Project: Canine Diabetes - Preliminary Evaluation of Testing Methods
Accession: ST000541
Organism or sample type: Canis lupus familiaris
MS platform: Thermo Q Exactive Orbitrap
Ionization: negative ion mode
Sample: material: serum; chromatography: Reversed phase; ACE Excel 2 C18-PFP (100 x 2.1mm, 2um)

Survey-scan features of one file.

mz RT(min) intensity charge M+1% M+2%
77.0139 17.08 1.4e5 - - -
205.0518 17.08 1.4e5 - - -
139.0180 17.08 1.1e5 - - -
148.9448 17.08 8.9e4 - - -
112.0152 17.08 8.7e4 - - -
104.0126 17.08 6.3e5 - - -
79.0170 17.08 5.0e5 - - -
153.0333 17.08 4.6e5 - - -
123.0200 17.08 4.5e5 - - -
104.0014 17.08 3.8e5 - - -
147.0200 17.08 2.9e5 - - -
122.0320 17.08 8.0e4 - - -
110.0121 17.08 7.9e4 - - -
172.0152 17.08 7.6e4 - - -
108.0090 17.08 7.4e4 - - -
78.0218 17.08 4.9e5 - - -
111.0199 17.08 4.5e5 - - -
112.0067 17.08 4.0e5 - - -
104.0377 17.08 3.3e5 - - -
112.0192 17.08 1.1e5 - - -
82.0293 17.08 1.0e5 - - -
100.0064 17.08 7.7e4 - - -
87.0195 17.09 1.9e5 - - -
109.9419 17.09 1.1e5 - - -
124.9444 17.09 9.9e4 - - -
133.9448 17.09 1.5e5 - - -
88.0188 17.09 8.2e4 - - -
82.9714 17.09 1.1e5 - - -
74.0029 17.09 8.3e4 - - -
115.0513 17.12 7.5e4 - - -
83.9960 17.23 1.1e5 - - -
113.0145 17.26 3.9e5 1 6 12
127.0177 17.26 2.6e5 1 7 -
140.0255 17.26 2.1e5 1 6 -
91.0298 17.26 2.0e5 1 5 -
128.0130 17.26 1.8e5 - - -
104.0126 17.26 1.6e5 1 4 3
79.0171 17.26 1.2e5 - - -
74.0030 17.26 1.2e5 - - -
112.0068 17.26 1.1e5 - - -
138.0098 17.26 9.9e4 - - -
126.0226 17.26 8.5e4 1 9 21
88.0189 17.26 8.0e4 - - -
154.0285 17.26 7.6e4 - - -
83.9960 17.31 7.9e4 - - -
